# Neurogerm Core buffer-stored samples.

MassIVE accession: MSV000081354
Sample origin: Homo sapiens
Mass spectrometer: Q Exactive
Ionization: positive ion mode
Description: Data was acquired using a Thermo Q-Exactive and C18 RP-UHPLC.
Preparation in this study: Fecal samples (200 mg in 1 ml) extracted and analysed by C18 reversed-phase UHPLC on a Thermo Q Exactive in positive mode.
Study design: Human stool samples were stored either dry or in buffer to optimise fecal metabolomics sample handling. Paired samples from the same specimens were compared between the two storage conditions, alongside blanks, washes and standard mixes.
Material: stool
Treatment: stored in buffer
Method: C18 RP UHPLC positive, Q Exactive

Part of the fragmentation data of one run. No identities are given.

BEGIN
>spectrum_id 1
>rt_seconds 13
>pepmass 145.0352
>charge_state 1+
ProductMz | RelativeIntensity (%)
84.9598 | 100
86.0964 | 12
86.9928 | 4
97.0075 | 4
100.0243 | 13
102.9703 | 26
105.0033 | 9
110.0086 | 4
118.0348 | 8
120.9808 | 14
121.9662 | 6
122.0192 | 72
128.0193 | 47
136.0454 | 3
END

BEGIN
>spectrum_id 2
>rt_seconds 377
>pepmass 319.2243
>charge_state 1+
ProductMz | RelativeIntensity (%)
80.9478 | 10
185.0943 | 6
255.1276 | 11
301.2139 | 30
319.2210 | 100
END

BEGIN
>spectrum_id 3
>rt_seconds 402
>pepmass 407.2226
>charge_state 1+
ProductMz | RelativeIntensity (%)
71.0858 | 1
81.0702 | 1
91.9634 | 1
93.0698 | 1
95.0854 | 1
96.0230 | 1
109.1012 | 1
163.1482 | 1
191.1080 | 1
345.1860 | 2
362.2141 | 2
363.2168 | 1
407.2236 | 100
END

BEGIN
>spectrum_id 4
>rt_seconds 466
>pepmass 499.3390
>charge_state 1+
ProductMz | RelativeIntensity (%)
90.9766 | 15
158.9642 | 13
226.9517 | 14
481.3287 | 2
499.3394 | 100
END

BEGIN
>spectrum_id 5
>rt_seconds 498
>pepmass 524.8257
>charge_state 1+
ProductMz | RelativeIntensity (%)
90.9765 | 6
132.9884 | 5
184.8887 | 100
248.1484 | 5
252.8770 | 65
320.8636 | 41
END

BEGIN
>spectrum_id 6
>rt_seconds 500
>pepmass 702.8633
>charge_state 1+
ProductMz | RelativeIntensity (%)
90.9767 | 50
158.9642 | 55
226.9517 | 100
294.9380 | 4
362.9262 | 14
430.9142 | 4
END

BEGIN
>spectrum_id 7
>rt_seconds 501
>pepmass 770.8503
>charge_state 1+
ProductMz | RelativeIntensity (%)
90.9766 | 45
158.9642 | 61
226.9516 | 100
362.9261 | 16
430.9136 | 6
END

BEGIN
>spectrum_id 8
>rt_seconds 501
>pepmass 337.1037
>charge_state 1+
ProductMz | RelativeIntensity (%)
79.9478 | 4
80.9479 | 6
90.9766 | 23
101.9353 | 4
184.8882 | 18
191.9160 | 4
252.7695 | 5
306.7322 | 4
337.1045 | 100
END

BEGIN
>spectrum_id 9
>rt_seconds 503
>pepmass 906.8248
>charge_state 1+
ProductMz | RelativeIntensity (%)
90.9766 | 37
147.0365 | 2
158.9642 | 48
226.9518 | 100
294.9381 | 3
301.0941 | 2
362.9257 | 16
367.9001 | 2
430.9138 | 10
END

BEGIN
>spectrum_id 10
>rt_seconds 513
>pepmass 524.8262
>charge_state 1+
ProductMz | RelativeIntensity (%)
65.9800 | 3
90.9769 | 3
184.8891 | 100
252.8762 | 75
275.0623 | 3
320.8640 | 42
448.7309 | 3
END

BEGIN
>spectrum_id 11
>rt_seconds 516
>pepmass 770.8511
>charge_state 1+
ProductMz | RelativeIntensity (%)
90.9766 | 49
158.9642 | 58
226.9517 | 100
294.9379 | 4
362.9269 | 16
430.9150 | 6
END

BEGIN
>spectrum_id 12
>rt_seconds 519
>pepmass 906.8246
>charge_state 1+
ProductMz | RelativeIntensity (%)
90.9767 | 38
158.9643 | 52
226.9518 | 100
362.9272 | 14
430.9125 | 14
806.9822 | 2
END

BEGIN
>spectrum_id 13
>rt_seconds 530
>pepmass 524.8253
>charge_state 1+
ProductMz | RelativeIntensity (%)
56.9095 | 2
70.0483 | 2
120.9616 | 3
184.8891 | 100
252.8763 | 96
320.8642 | 45
327.7579 | 3
388.8566 | 3
END

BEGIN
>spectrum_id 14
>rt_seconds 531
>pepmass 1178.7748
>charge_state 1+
ProductMz | RelativeIntensity (%)
50.9220 | 3
89.9223 | 4
90.9766 | 34
110.0686 | 4
120.8710 | 3
158.9643 | 46
167.9733 | 3
226.9520 | 100
362.9256 | 7
1122.3795 | 4
END

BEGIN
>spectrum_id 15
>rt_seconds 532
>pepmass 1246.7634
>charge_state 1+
ProductMz | RelativeIntensity (%)
79.8818 | 4
90.9769 | 30
103.8585 | 4
112.9064 | 4
158.9638 | 40
205.2600 | 5
226.9514 | 100
362.9256 | 5
394.7250 | 5
427.0620 | 5
589.6087 | 5
862.9200 | 5
877.8444 | 6
END

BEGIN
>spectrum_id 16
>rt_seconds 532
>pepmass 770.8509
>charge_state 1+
ProductMz | RelativeIntensity (%)
90.9766 | 46
158.9641 | 51
226.9516 | 100
294.9395 | 3
362.9268 | 15
430.9127 | 5
END

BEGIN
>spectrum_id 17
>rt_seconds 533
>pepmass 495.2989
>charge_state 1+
ProductMz | RelativeIntensity (%)
51.0255 | 2
90.9761 | 4
96.9220 | 3
145.1679 | 3
184.8891 | 18
252.8761 | 6
271.2728 | 3
374.8181 | 3
495.2999 | 100
END

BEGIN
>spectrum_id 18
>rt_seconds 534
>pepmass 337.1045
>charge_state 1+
ProductMz | RelativeIntensity (%)
64.9776 | 7
80.9479 | 4
82.8880 | 3
90.9768 | 47
158.9641 | 21
184.8888 | 44
195.8749 | 3
200.8626 | 7
226.9512 | 8
296.1492 | 8
337.1044 | 100
END

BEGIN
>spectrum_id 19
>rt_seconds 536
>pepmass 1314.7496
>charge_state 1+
ProductMz | RelativeIntensity (%)
90.9765 | 39
158.9644 | 49
180.8415 | 6
221.8361 | 6
226.9517 | 100
228.9521 | 7
306.2756 | 7
362.9232 | 11
387.8962 | 7
613.1614 | 8
657.2575 | 6
END

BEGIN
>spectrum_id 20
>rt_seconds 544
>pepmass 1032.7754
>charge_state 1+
ProductMz | RelativeIntensity (%)
80.9479 | 12
90.9767 | 42
158.9637 | 44
216.9233 | 40
226.9519 | 100
352.9005 | 10
375.9615 | 7
420.8856 | 9
581.1860 | 7
END

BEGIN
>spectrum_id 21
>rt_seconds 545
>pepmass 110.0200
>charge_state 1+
ProductMz | RelativeIntensity (%)
72.9374 | 3
77.9989 | 5
86.0065 | 3
87.0042 | 100
88.0043 | 5
96.0094 | 13
97.0097 | 4
END

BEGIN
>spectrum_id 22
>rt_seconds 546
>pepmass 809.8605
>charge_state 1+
ProductMz | RelativeIntensity (%)
90.9766 | 67
129.9876 | 95
158.9639 | 74
159.8815 | 5
197.9755 | 22
226.9514 | 95
239.1095 | 6
248.0868 | 6
254.2660 | 6
265.9620 | 100
345.8723 | 6
401.9373 | 13
740.4512 | 6
743.5190 | 7
END

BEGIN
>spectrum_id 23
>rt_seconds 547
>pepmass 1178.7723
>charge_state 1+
ProductMz | RelativeIntensity (%)
90.9766 | 47
158.9641 | 69
177.2289 | 4
226.9515 | 100
362.9272 | 18
418.8704 | 4
430.9131 | 6
498.9037 | 6
531.6298 | 5
1048.1602 | 5
1089.7646 | 5
END

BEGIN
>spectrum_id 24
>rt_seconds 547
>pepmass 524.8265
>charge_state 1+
ProductMz | RelativeIntensity (%)
135.0943 | 3
184.8890 | 100
185.8894 | 4
252.8764 | 81
253.8770 | 6
312.1451 | 3
320.8634 | 55
377.6666 | 4
388.8491 | 5
395.7084 | 3
END

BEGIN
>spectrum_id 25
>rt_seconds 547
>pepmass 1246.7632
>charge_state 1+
ProductMz | RelativeIntensity (%)
54.9617 | 4
57.0459 | 4
80.0119 | 4
80.0950 | 4
83.9747 | 5
90.9766 | 36
112.1178 | 5
139.9066 | 4
158.9645 | 39
226.9516 | 100
362.9264 | 8
430.9128 | 7
433.4550 | 5
END

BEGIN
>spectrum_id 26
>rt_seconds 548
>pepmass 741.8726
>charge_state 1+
ProductMz | RelativeIntensity (%)
62.9822 | 6
90.9767 | 59
129.9876 | 78
158.9642 | 41
197.9754 | 17
226.9514 | 66
265.9622 | 100
305.1604 | 4
362.9282 | 8
399.1994 | 4
401.9353 | 15
450.4764 | 5
END

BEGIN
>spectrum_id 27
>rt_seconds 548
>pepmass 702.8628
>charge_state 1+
ProductMz | RelativeIntensity (%)
90.9767 | 51
158.9642 | 58
226.9517 | 100
294.9378 | 4
362.9269 | 14
430.9126 | 3
END

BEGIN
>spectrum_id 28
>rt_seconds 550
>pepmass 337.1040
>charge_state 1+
ProductMz | RelativeIntensity (%)
50.0790 | 3
50.9630 | 3
64.9777 | 18
90.9767 | 70
158.9644 | 40
159.9682 | 7
184.8897 | 33
200.8628 | 6
225.8889 | 5
226.9520 | 16
292.0514 | 3
296.1485 | 8
319.1667 | 6
337.1042 | 100
END

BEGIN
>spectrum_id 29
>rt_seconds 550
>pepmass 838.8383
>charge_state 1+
ProductMz | RelativeIntensity (%)
90.9767 | 35
158.9642 | 51
226.9517 | 100
294.9382 | 4
362.9261 | 16
430.9130 | 10
END

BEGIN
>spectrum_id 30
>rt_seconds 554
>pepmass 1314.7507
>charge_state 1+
ProductMz | RelativeIntensity (%)
90.9768 | 32
158.9640 | 43
222.1059 | 6
226.9518 | 100
END

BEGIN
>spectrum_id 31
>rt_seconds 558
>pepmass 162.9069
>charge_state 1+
ProductMz | RelativeIntensity (%)
74.9888 | 18
105.0335 | 52
118.8953 | 22
122.0710 | 25
139.9879 | 100
142.9493 | 25
END

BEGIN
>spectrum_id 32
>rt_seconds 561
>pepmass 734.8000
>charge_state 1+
ProductMz | RelativeIntensity (%)
59.0497 | 4
60.8895 | 2
90.9766 | 67
158.9641 | 63
200.9239 | 3
226.9516 | 100
262.1034 | 3
362.9260 | 16
404.2308 | 3
END

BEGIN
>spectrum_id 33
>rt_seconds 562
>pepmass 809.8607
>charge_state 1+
ProductMz | RelativeIntensity (%)
60.0563 | 5
62.9820 | 9
90.9767 | 47
119.1045 | 4
125.0668 | 5
129.9876 | 95
158.9642 | 52
197.9748 | 22
226.9514 | 82
265.9619 | 100
362.9273 | 5
401.9372 | 15
503.6580 | 5
END

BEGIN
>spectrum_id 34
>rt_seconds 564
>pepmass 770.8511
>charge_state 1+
ProductMz | RelativeIntensity (%)
90.9766 | 48
158.9642 | 55
226.9516 | 100
294.9381 | 3
362.9265 | 15
430.9137 | 7
END

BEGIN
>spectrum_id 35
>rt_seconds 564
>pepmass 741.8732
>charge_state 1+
ProductMz | RelativeIntensity (%)
90.9766 | 51
129.9876 | 100
158.9641 | 59
197.9749 | 24
198.9553 | 5
226.9516 | 81
265.9620 | 93
274.1216 | 4
313.7489 | 4
324.1780 | 3
362.9281 | 5
375.8885 | 4
401.9375 | 14
599.8912 | 4
END

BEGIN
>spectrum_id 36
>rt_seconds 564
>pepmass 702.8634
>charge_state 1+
ProductMz | RelativeIntensity (%)
90.9766 | 52
158.9642 | 60
226.9517 | 100
294.9380 | 6
362.9268 | 14
430.9140 | 3
END

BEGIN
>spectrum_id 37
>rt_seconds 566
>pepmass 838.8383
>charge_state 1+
ProductMz | RelativeIntensity (%)
90.9766 | 37
158.9642 | 56
226.9517 | 100
362.9269 | 18
430.9149 | 11
END

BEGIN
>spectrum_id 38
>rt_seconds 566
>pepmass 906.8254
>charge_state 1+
ProductMz | RelativeIntensity (%)
90.9767 | 35
158.9642 | 52
226.9517 | 100
294.9389 | 5
362.9269 | 16
430.9139 | 10
END

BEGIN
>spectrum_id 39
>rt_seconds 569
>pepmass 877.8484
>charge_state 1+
ProductMz | RelativeIntensity (%)
70.9416 | 5
90.9768 | 43
129.9878 | 61
158.9646 | 49
197.9753 | 22
201.0941 | 5
226.9516 | 100
265.9616 | 83
341.7953 | 6
401.9374 | 8
469.9315 | 6
506.2201 | 6
548.7084 | 6
END
